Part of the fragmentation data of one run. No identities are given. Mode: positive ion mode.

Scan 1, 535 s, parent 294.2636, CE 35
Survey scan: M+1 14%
249.080 <1000>

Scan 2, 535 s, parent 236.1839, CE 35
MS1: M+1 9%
86.116 <1000>; 166.201 <228>

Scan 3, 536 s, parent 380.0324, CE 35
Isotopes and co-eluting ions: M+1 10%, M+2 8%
311.968 <1000>

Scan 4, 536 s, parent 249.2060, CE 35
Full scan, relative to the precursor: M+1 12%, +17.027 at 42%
101.064 <65>; 115.101 <426>; 117.067 <135>; 173.187 <1000>; 174.997 <100>; 230.985 <102>

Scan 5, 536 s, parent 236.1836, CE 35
86.113 <1000>; 166.181 <214>

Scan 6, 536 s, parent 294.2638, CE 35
249.157 <1000>

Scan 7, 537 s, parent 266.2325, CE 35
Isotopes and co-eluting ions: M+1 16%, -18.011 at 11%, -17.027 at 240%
119.016 <47>; 166.083 <142>; 167.083 <43>; 174.119 <81>; 202.116 <545>; 238.081 <1000>; 248.290 <59>; 249.074 <59>; 251.115 <125>

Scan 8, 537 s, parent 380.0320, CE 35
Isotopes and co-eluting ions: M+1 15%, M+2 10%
311.968 <1000>

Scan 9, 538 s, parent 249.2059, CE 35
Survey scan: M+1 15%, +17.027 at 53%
101.078 <66>; 115.028 <328>; 173.067 <1000>; 174.958 <73>; 231.050 <82>

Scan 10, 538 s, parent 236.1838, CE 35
86.111 <1000>; 166.150 <189>

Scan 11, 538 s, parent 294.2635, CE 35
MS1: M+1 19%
249.140 <1000>

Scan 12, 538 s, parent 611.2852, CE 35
195.033 <152>; 196.085 <108>; 397.290 <333>; 398.253 <829>; 399.252 <946>; 438.274 <123>; 448.193 <202>; 449.169 <679>; 450.195 <1000>; 579.363 <447>

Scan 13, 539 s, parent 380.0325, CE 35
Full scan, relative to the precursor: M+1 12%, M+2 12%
311.996 <1000>

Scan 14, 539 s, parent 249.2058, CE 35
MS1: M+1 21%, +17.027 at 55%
115.032 <361>; 117.144 <135>; 173.009 <1000>; 174.913 <83>; 231.160 <79>

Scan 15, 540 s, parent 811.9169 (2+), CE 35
666.827 <92>; 680.378 <254>; 681.024 <335>; 722.723 <67>; 723.608 <88>; 736.571 <249>; 737.492 <1000>; 788.819 <193>; 1165.584 <85>; 1166.607 <125>

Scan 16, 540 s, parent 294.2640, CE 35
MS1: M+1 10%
249.059 <1000>

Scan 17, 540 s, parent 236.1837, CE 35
86.088 <1000>; 87.089 <630>; 166.162 <247>

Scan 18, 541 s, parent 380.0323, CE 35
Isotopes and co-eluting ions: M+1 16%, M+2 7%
311.918 <1000>

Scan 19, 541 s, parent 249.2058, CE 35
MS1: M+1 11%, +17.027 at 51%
101.112 <60>; 115.084 <288>; 117.131 <141>; 172.996 <1000>; 174.963 <82>; 231.059 <93>

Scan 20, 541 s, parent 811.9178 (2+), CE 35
666.931 <100>; 680.207 <172>; 680.814 <363>; 723.221 <133>; 737.147 <1000>; 737.956 <206>; 788.829 <165>; 794.064 <122>; 1165.536 <95>; 1166.551 <125>

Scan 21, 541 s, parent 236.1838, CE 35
86.107 <1000>; 87.094 <602>; 166.180 <201>

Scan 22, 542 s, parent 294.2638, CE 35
249.148 <1000>

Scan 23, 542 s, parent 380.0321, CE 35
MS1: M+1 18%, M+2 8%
311.965 <1000>

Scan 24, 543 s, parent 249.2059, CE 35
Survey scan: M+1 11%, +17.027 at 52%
101.125 <57>; 115.154 <291>; 117.080 <123>; 173.082 <1000>; 175.087 <78>; 231.148 <79>

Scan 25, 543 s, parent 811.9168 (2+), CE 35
666.923 <114>; 680.246 <255>; 681.017 <348>; 723.470 <115>; 737.125 <1000>; 738.015 <205>; 788.946 <222>; 794.541 <87>; 1165.545 <86>; 1166.485 <128>

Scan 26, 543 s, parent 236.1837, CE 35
151.158 <70>; 166.196 <1000>; 176.112 <44>; 221.263 <75>

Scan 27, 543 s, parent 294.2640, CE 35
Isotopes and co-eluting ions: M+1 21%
249.097 <1000>

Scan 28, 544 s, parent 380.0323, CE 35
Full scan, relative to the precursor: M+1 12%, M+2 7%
311.936 <1000>

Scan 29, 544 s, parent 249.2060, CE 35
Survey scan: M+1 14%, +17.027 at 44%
101.095 <64>; 115.063 <326>; 173.023 <1000>; 174.915 <84>; 231.102 <80>

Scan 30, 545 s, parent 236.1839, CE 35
151.103 <97>; 166.100 <1000>; 180.092 <62>; 208.025 <62>; 218.039 <43>

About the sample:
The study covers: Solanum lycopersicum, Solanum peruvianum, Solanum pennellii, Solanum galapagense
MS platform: LTQ-FT (Thermo Fisher Scientific)
Sample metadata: tissue: fruit; cultivar: LA3858; organism: Solanum peruvianum
Dataset: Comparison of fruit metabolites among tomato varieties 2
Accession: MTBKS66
